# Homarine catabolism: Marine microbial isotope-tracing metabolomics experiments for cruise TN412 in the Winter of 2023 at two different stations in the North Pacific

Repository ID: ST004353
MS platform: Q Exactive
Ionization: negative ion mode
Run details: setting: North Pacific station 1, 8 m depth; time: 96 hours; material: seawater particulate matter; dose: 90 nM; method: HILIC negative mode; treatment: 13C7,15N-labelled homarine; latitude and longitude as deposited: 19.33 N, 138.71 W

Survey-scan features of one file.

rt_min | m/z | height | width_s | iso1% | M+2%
22.30 | 138.066 | 2.5e5 | 5 | - | -
22.30 | 152.046 | 1.7e5 | 5 | - | -
22.30 | 76.003 | 1.3e5 | 4 | - | -
22.30 | 158.046 | 8.3e4 | 6 | - | -
22.30 | 205.073 | 7.5e4 | 19 | - | -
22.30 | 123.030 | 7.3e4 | 4 | - | -
22.37 | 61.027 | 6.3e4 | 4 | - | -
22.38 | 157.011 | 4.7e4 | 10 | - | -
22.40 | 129.055 | 4.8e4 | 32 | - | -
22.41 | 76.987 | 4.5e5 | 5 | - | -
22.41 | 152.046 | 2.2e5 | 6 | - | -
22.41 | 134.071 | 1.8e5 | 6 | - | -
22.41 | 172.062 | 1.3e5 | 13 | - | -
22.41 | 76.003 | 1.3e5 | 6 | - | -
22.41 | 117.019 | 1.1e5 | 7 | - | -
22.41 | 242.933 | 6.5e4 | 25 | - | -
22.41 | 200.094 | 6.0e4 | 12 | - | -
22.41 | 116.034 | 5.4e4 | 7 | - | -
22.41 | 153.030 | 5.2e4 | 5 | - | -
22.41 | 182.057 | 5.2e4 | 6 | - | -
22.41 | 168.077 | 5.1e4 | 14 | - | -
22.41 | 232.084 | 4.9e4 | 16 | - | -
22.43 | 208.949 | 4.6e4 | 38 | - | -
22.44 | 61.996 | 4.3e5 | 5 | - | -
22.44 | 141.066 | 4.9e4 | 7 | - | -
22.46 | 148.961 | 1.6e5 | 217 | - | -
22.51 | 76.987 | 3.3e5 | 5 | - | -
22.52 | 190.062 | 4.7e4 | 8 | - | -
22.54 | 152.983 | 4.4e4 | 60 | - | -
22.55 | 61.027 | 7.8e4 | 7 | - | -
22.57 | 61.115 | 1.7e5 | 20 | - | -
22.57 | 256.424 | 4.5e4 | 37 | - | -
22.58 | 253.925 | 6.0e4 | 54 | - | -
22.61 | 256.947 | 9.1e4 | 20 | - | -
22.63 | 115.029 | 6.1e4 | 8 | - | -
22.63 | 255.923 | 5.9e4 | 54 | - | -
22.65 | 73.016 | 1.3e5 | 9 | - | -
22.65 | 92.013 | 5.2e4 | 12 | - | -
22.66 | 214.081 | 7.9e4 | 11 | - | -
22.68 | 109.941 | 1.1e5 | 105 | - | -
22.68 | 221.445 | 5.4e4 | 15 | - | -
22.71 | 61.017 | 9.3e4 | 10 | - | -
22.71 | 220.938 | 5.0e4 | 44 | - | -
22.75 | 312.897 | 5.7e4 | 32 | - | -
22.80 | 203.094 | 7.5e4 | 20 | - | -
22.80 | 122.071 | 6.3e4 | 20 | - | -
22.80 | 61.004 | 5.9e4 | 13 | - | -
22.80 | 230.105 | 5.8e4 | 20 | - | -
22.80 | 111.936 | 5.7e4 | 76 | - | -
22.80 | 158.054 | 4.8e4 | 11 | - | -
22.80 | 148.062 | 4.6e4 | 17 | - | -
22.82 | 119.061 | 8.4e4 | 20 | - | -
22.82 | 220.084 | 5.8e4 | 16 | - | -
22.83 | 99.019 | 2.5e5 | 10 | - | -
22.83 | 143.045 | 5.2e4 | 15 | - | -
22.85 | 142.040 | 8.6e4 | 22 | - | -
22.85 | 210.078 | 7.2e4 | 14 | - | -
22.85 | 112.003 | 7.1e4 | 6 | - | -
22.85 | 158.072 | 5.7e4 | 17 | - | -
22.85 | 122.024 | 5.1e4 | 20 | - | -
22.86 | 124.051 | 4.6e5 | 17 | - | -
22.86 | 175.062 | 4.6e5 | 17 | 12 | -
22.86 | 97.040 | 4.2e5 | 18 | - | -
22.86 | 149.046 | 3.6e5 | 16 | - | -
22.86 | 137.035 | 3.3e5 | 17 | - | -
22.86 | 147.067 | 2.9e5 | 16 | - | -
22.86 | 189.078 | 2.7e5 | 16 | 13 | -
22.86 | 139.050 | 2.6e5 | 17 | - | -
22.86 | 113.035 | 2.6e5 | 17 | - | -
22.86 | 96.008 | 2.6e5 | 18 | - | -
22.86 | 94.029 | 2.6e5 | 18 | - | -
22.86 | 166.062 | 2.5e5 | 17 | - | -
22.86 | 138.030 | 2.2e5 | 17 | - | -
22.86 | 123.019 | 2.2e5 | 17 | - | -
22.86 | 84.019 | 2.1e5 | 16 | - | -
22.86 | 127.050 | 2.0e5 | 16 | - | -
22.86 | 96.056 | 1.8e5 | 18 | - | -
22.86 | 179.057 | 1.7e5 | 17 | - | -
22.86 | 191.057 | 1.5e5 | 18 | - | -
22.86 | 134.071 | 1.5e5 | 16 | - | -
22.86 | 137.046 | 1.5e5 | 17 | - | -
22.86 | 193.073 | 1.5e5 | 16 | - | -
22.86 | 147.030 | 1.4e5 | 16 | - | -
22.86 | 188.057 | 1.3e5 | 16 | - | -
22.86 | 184.062 | 1.3e5 | 12 | - | -
22.86 | 108.039 | 1.3e5 | 16 | - | -
22.86 | 112.039 | 1.3e5 | 18 | - | -
22.86 | 100.039 | 1.3e5 | 21 | - | -
22.86 | 158.035 | 1.1e5 | 13 | - | -
22.86 | 126.030 | 1.1e5 | 17 | - | -
22.86 | 191.093 | 1.1e5 | 13 | - | -
22.86 | 85.040 | 9.9e4 | 16 | - | -
22.86 | 158.047 | 9.9e4 | 17 | - | -
22.86 | 177.041 | 9.7e4 | 16 | - | -
22.86 | 61.003 | 9.1e4 | 17 | - | -
22.86 | 135.067 | 9.0e4 | 17 | - | -
22.86 | 115.014 | 8.8e4 | 18 | - | -
22.86 | 143.035 | 8.5e4 | 19 | - | -
22.86 | 176.057 | 8.3e4 | 16 | - | -
22.86 | 168.041 | 8.3e4 | 16 | - | -
22.86 | 112.051 | 7.5e4 | 11 | - | -
22.86 | 200.094 | 7.4e4 | 14 | - | -
22.86 | 146.054 | 7.3e4 | 14 | - | -
22.86 | 190.062 | 6.9e4 | 18 | - | -
22.86 | 165.041 | 6.8e4 | 18 | - | -
22.86 | 167.057 | 6.8e4 | 16 | - | -
22.86 | 96.044 | 6.8e4 | 10 | - | -
22.86 | 221.068 | 6.8e4 | 8 | - | -
22.86 | 136.014 | 6.5e4 | 27 | - | -
22.86 | 241.084 | 6.5e4 | 14 | - | -
22.86 | 246.100 | 6.4e4 | 14 | - | -
22.86 | 155.036 | 6.1e4 | 16 | - | -
22.86 | 244.084 | 6.0e4 | 19 | - | -
22.86 | 213.089 | 5.7e4 | 6 | - | -
22.86 | 99.055 | 5.7e4 | 15 | - | -
22.86 | 189.041 | 5.6e4 | 18 | - | -
22.86 | 178.073 | 5.6e4 | 14 | - | -
22.86 | 139.014 | 5.6e4 | 12 | - | -
22.86 | 229.085 | 5.5e4 | 19 | - | -
22.86 | 218.105 | 5.4e4 | 11 | - | -
22.86 | 64.018 | 5.3e4 | 6 | - | -
22.86 | 194.057 | 5.1e4 | 18 | - | -
22.86 | 215.094 | 4.9e4 | 19 | - | -
22.86 | 137.071 | 4.8e4 | 21 | - | -
22.86 | 186.067 | 4.6e4 | 11 | - | -
22.88 | 82.040 | 4.3e5 | 17 | - | -
22.88 | 116.024 | 3.2e5 | 16 | - | -
22.88 | 152.046 | 3.0e5 | 17 | - | -
22.88 | 73.016 | 2.9e5 | 13 | - | -
22.88 | 161.046 | 2.8e5 | 17 | - | -
22.88 | 187.062 | 2.2e5 | 17 | - | -
22.88 | 94.004 | 2.0e5 | 14 | - | -
22.88 | 98.035 | 1.8e5 | 17 | - | -
22.88 | 172.062 | 1.8e5 | 17 | - | -
22.88 | 178.062 | 1.7e5 | 16 | - | -
22.88 | 117.020 | 1.5e5 | 17 | - | -
22.88 | 135.019 | 1.2e5 | 17 | - | -
22.88 | 151.062 | 1.2e5 | 19 | - | -
22.88 | 79.029 | 1.1e5 | 18 | - | -
22.88 | 94.040 | 9.1e4 | 16 | - | -
22.88 | 153.030 | 8.7e4 | 14 | - | -
22.88 | 164.082 | 8.2e4 | 13 | - | -
22.88 | 155.045 | 7.8e4 | 12 | - | -
22.88 | 225.089 | 7.6e4 | 10 | - | -
22.88 | 156.041 | 7.3e4 | 15 | - | -
22.88 | 207.088 | 7.1e4 | 19 | - | -
22.88 | 180.077 | 7.1e4 | 16 | - | -
22.88 | 168.077 | 6.9e4 | 8 | - | -
22.88 | 226.073 | 6.0e4 | 15 | - | -
22.88 | 126.019 | 5.6e4 | 15 | - | -
22.88 | 154.025 | 5.0e4 | 14 | - | -
22.88 | 96.032 | 5.0e4 | 15 | - | -
22.88 | 80.024 | 5.0e4 | 9 | - | -
22.89 | 104.024 | 1.4e5 | 17 | - | -
22.89 | 161.083 | 1.1e5 | 15 | - | -
22.89 | 205.073 | 1.0e5 | 18 | - | -
22.89 | 85.003 | 7.7e4 | 17 | - | -
22.89 | 119.048 | 4.7e4 | 12 | - | -
22.91 | 133.051 | 4.6e5 | 18 | 8 | -
22.91 | 157.051 | 4.3e5 | 16 | - | -
22.91 | 123.055 | 4.2e5 | 18 | - | -
22.91 | 171.067 | 3.7e5 | 17 | - | -
22.91 | 159.067 | 3.6e5 | 16 | 12 | -
22.91 | 69.008 | 3.5e5 | 17 | - | -
22.91 | 133.040 | 3.4e5 | 16 | - | -
22.91 | 119.024 | 3.4e5 | 17 | - | -
22.91 | 162.067 | 3.2e5 | 16 | - | -
22.91 | 160.051 | 3.1e5 | 16 | - | -
22.91 | 164.046 | 2.9e5 | 16 | - | -
22.91 | 144.056 | 2.7e5 | 16 | - | -
22.91 | 67.029 | 2.4e5 | 17 | - | -
22.91 | 146.035 | 2.3e5 | 18 | - | -
22.91 | 89.013 | 2.3e5 | 16 | - | -
22.91 | 150.030 | 2.2e5 | 17 | - | -
22.91 | 120.019 | 2.2e5 | 17 | - | -
22.91 | 146.072 | 2.1e5 | 13 | - | -
22.91 | 177.078 | 2.1e5 | 18 | - | -
22.91 | 202.073 | 1.9e5 | 16 | - | -
22.91 | 186.078 | 1.8e5 | 17 | - | -
22.91 | 110.024 | 1.8e5 | 16 | - | -
22.91 | 135.055 | 1.8e5 | 16 | - | -
22.91 | 108.056 | 1.5e5 | 17 | - | -
22.91 | 174.067 | 1.5e5 | 16 | - | -
22.91 | 190.073 | 1.5e5 | 18 | - | -
22.91 | 201.078 | 1.5e5 | 18 | - | -
22.91 | 216.089 | 1.3e5 | 16 | - | -
22.91 | 198.078 | 1.3e5 | 18 | - | -
22.91 | 173.083 | 1.3e5 | 17 | - | -
22.91 | 117.045 | 1.2e5 | 9 | - | -
22.91 | 149.035 | 1.1e5 | 14 | - | -
22.91 | 159.031 | 1.1e5 | 18 | - | -
22.91 | 228.089 | 1.0e5 | 12 | - | -
22.91 | 156.056 | 1.0e5 | 16 | - | -
22.91 | 176.046 | 1.0e5 | 17 | - | -
22.91 | 162.030 | 9.8e4 | 12 | - | -
22.91 | 165.078 | 9.8e4 | 18 | - | -
22.91 | 183.067 | 9.6e4 | 12 | - | -
22.91 | 115.029 | 9.3e4 | 16 | - | -
22.91 | 141.030 | 9.1e4 | 19 | - | -
22.91 | 176.082 | 8.6e4 | 6 | - | -
